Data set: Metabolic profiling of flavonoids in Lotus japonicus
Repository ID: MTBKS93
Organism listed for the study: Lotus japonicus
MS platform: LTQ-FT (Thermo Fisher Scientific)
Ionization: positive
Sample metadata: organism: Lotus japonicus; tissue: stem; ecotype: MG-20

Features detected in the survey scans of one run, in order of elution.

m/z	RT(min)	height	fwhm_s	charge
1107.5576	43.87	9.7e3	8	1
561.8305	43.87	7.4e3	50	-
1126.6862	43.89	1.2e4	63	-
1121.5354	43.94	2.7e4	9	1
1185.4666	43.96	1.2e4	8	1
578.7641	43.96	1.0e4	9	2
405.2079	43.96	8.5e3	91	2
538.7665	43.97	1.7e4	8	2
359.1841	43.97	7.4e3	8	3
611.7854	44.01	9.0e3	9	2
271.1878	44.02	2.9e4	9	-
249.2059	44.02	2.2e4	9	-
1238.6515	44.02	8.8e3	8	1
767.2545	44.04	2.1e4	11	1
1133.3459	44.04	1.9e4	11	-
703.4051	44.04	1.6e4	9	1
1245.5501	44.04	1.2e4	10	1
643.2456	44.04	1.2e4	10	1
1130.3972	44.04	9.4e3	9	-
648.2011	44.04	9.3e3	8	-
721.4155	44.04	7.7e3	8	-
493.2392	44.04	7.7e3	11	-
802.2915	44.06	1.1e4	10	1
626.2192	44.07	2.2e4	10	1
688.2421	44.07	1.4e4	10	1
813.2598	44.09	1.5e4	9	1
304.6420	44.11	8.9e3	12	-
525.1579	44.11	7.4e3	9	-
910.3336	44.12	1.1e4	21	1
309.9976	44.14	2.0e4	25	-
562.3412	44.16	1.0e4	31	-
405.2080	44.16	8.4e3	18	2
235.1803	44.17	2.7e4	11	-
727.1951	44.17	1.6e4	8	1
565.1892	44.17	1.0e4	10	-
731.1899	44.17	8.0e3	8	-
271.1877	44.19	3.2e4	6	-
687.2634	44.19	1.3e4	10	1
624.3062	44.19	1.1e4	8	2
975.5151	44.19	9.7e3	10	1
1098.3803	44.19	8.5e3	30	-
1247.6044	44.20	2.5e4	9	1
647.2709	44.20	1.5e4	9	1
332.6413	44.20	9.1e3	10	2
474.2333	44.20	7.3e3	13	-
1158.4009	44.22	1.2e4	13	-
249.2058	44.24	2.1e4	9	-
457.2069	44.25	9.7e3	11	-
681.2768	44.25	8.7e3	10	-
309.9976	44.27	1.9e4	6	-
537.6729	44.27	9.2e3	19	1
1051.4444	44.27	8.0e3	7	-
249.2058	44.29	2.3e4	4	-
308.0005	44.29	2.3e4	26	-
471.7634	44.29	1.7e4	10	2
1105.3547	44.29	1.5e4	10	1
1334.6108	44.29	1.4e4	6	2
381.1027	44.29	1.2e4	9	-
1015.5099	44.29	1.1e4	8	1
781.4731	44.29	9.8e3	9	1
376.0328	44.29	8.0e3	16	-
1159.4048	44.29	7.9e3	12	-
1163.3574	44.29	7.7e3	12	-
1323.5153	44.29	7.4e3	9	1
1377.5397	44.29	7.4e3	10	1
1176.2786	44.29	7.4e3	25	-
1385.5337	44.30	2.0e4	9	1
1332.1334	44.30	2.0e4	7	2
713.7842	44.30	1.7e4	9	2
965.5072	44.30	1.4e4	9	1
1354.5770	44.30	9.6e3	6	2
1057.3327	44.30	9.2e3	15	-
441.2051	44.30	8.6e3	9	3
564.1967	44.30	7.9e3	32	2
471.7571	44.30	7.9e3	9	2
1350.5802	44.30	7.8e3	7	2
1472.2243	44.30	7.6e3	8	2
943.4941	44.32	2.3e4	10	1
661.7995	44.32	1.9e4	9	2
673.3053	44.32	1.6e4	10	2
441.3727	44.32	1.5e4	9	1
599.3943	44.32	1.4e4	10	1
617.4048	44.32	1.4e4	10	1
812.9903	44.32	1.3e4	53	-
925.5148	44.32	1.3e4	10	1
589.1916	44.32	1.2e4	16	1
441.2097	44.32	1.0e4	8	3
441.2148	44.32	9.6e3	6	3
423.3621	44.32	9.4e3	10	-
635.4150	44.32	8.7e3	10	1
1015.3222	44.32	7.5e3	15	-
380.0321	44.33	1.5e4	397	-
1389.5323	44.33	1.3e4	9	1
1027.3223	44.33	1.2e4	15	1
709.7868	44.33	1.1e4	10	2
946.5342	44.33	1.0e4	8	-
681.2857	44.33	9.7e3	5	2
715.7833	44.33	8.8e3	9	-
363.0922	44.33	7.4e3	9	-
235.1803	44.35	2.6e4	13	1
540.6122	44.35	1.5e4	64	-
1209.0963	44.35	7.7e3	7	2
1200.5835	44.37	2.1e4	6	2
578.1379	44.37	1.2e4	9	-
897.2806	44.38	2.9e4	31	1
615.3891	44.38	1.1e4	10	1
575.1598	44.38	1.1e4	19	-
783.4526	44.40	2.2e4	9	1
1173.2783	44.40	1.7e4	25	1
439.3571	44.40	1.5e4	9	1
765.4419	44.40	1.3e4	9	1
1128.3469	44.40	1.1e4	28	1
1185.4663	44.40	9.4e3	9	1
597.3786	44.40	8.9e3	9	1
1253.6152	44.42	2.5e4	9	1
538.7746	44.42	1.9e4	8	2
540.9468	44.42	1.3e4	58	-
1165.2835	44.42	1.2e4	25	-
538.7662	44.42	9.3e3	8	2
633.3998	44.42	9.0e3	6	-
578.7643	44.42	8.1e3	10	-
421.3466	44.42	7.4e3	5	-
700.2446	44.43	1.9e4	9	1
683.2181	44.43	1.9e4	9	1
1078.0490	44.43	1.4e4	8	1
1251.6349	44.45	1.0e4	9	1
535.1445	44.47	1.9e4	10	1
646.1473	44.47	1.8e4	8	1
280.1172	44.47	8.2e3	11	-
249.2058	44.50	2.4e4	12	-
376.0333	44.50	7.4e3	5	-
434.1163	44.51	1.4e4	9	-
959.5203	44.51	9.7e3	10	-
433.1058	44.51	7.9e3	9	-
1105.3542	44.53	9.7e3	11	-
481.1538	44.53	9.1e3	11	-
308.0004	44.55	2.1e4	10	1
1107.5582	44.55	1.7e4	8	1
1177.2738	44.55	8.2e3	25	-
1166.2868	44.55	7.7e3	24	-
929.5102	44.56	1.3e4	9	1
1158.4009	44.56	1.2e4	8	1
1149.3125	44.56	7.7e3	26	-
897.3537	44.59	1.1e4	12	-
1106.3594	44.59	9.3e3	3	-
420.8543	44.59	8.4e3	12	-
304.6423	44.59	7.9e3	19	-
235.1804	44.61	2.9e4	12	-
664.2508	44.61	1.6e4	15	2
1063.3433	44.61	1.4e4	31	-
309.9976	44.63	2.3e4	8	-
533.1291	44.63	1.8e4	8	-
653.2783	44.63	1.5e4	15	2
559.2705	44.63	1.5e4	10	-
751.2079	44.63	1.1e4	14	-
657.7522	44.63	9.2e3	14	-
1093.3124	44.63	8.1e3	13	-
1264.5371	44.64	2.8e4	12	1
315.8965	44.64	2.8e4	9	2
210.4336	44.64	2.6e4	8	-
687.2539	44.64	2.0e4	11	1
210.4323	44.64	1.9e4	9	-
315.3932	44.64	1.9e4	11	-
210.4311	44.64	1.9e4	7	-
673.2722	44.64	1.8e4	13	2
662.0244	44.64	1.7e4	15	-
1284.0671	44.64	1.7e4	12	-
252.3161	44.64	1.4e4	11	-
642.2724	44.64	1.2e4	10	-
859.3655	44.64	1.2e4	10	3
1271.6021	44.64	1.1e4	13	-
252.3185	44.64	9.9e3	13	-
311.9946	44.64	9.4e3	25	-
550.2591	44.64	9.1e3	14	-
682.7668	44.64	8.6e3	9	-
632.2757	44.64	8.0e3	14	-
1321.0005	44.64	7.7e3	10	-
1213.0167	44.64	7.6e3	14	-
1101.4943	44.64	7.3e3	13	-
1441.2042	44.66	1.4e4	12	2
1423.6372	44.66	1.1e4	12	1
1064.3465	44.66	9.4e3	33	-
1429.6244	44.66	7.5e3	8	-
210.5997	44.66	7.4e3	10	-
1274.0803	44.67	2.9e4	12	-
681.2584	44.67	2.8e4	14	2
249.2059	44.67	2.6e4	13	-
854.3754	44.67	1.6e4	13	-
1283.5084	44.67	1.6e4	13	1
1328.4966	44.67	1.2e4	16	-
316.1483	44.67	1.1e4	9	-
630.8160	44.67	1.1e4	15	1
1103.7025	44.67	1.0e4	8	-
315.3999	44.67	9.4e3	16	-
420.5180	44.67	9.2e3	10	-
1261.7336	44.67	8.8e3	11	1
477.2291	44.67	8.1e3	5	-
658.2556	44.69	3.0e4	16	2
557.7646	44.69	2.7e4	10	-
308.0006	44.69	2.5e4	6	-
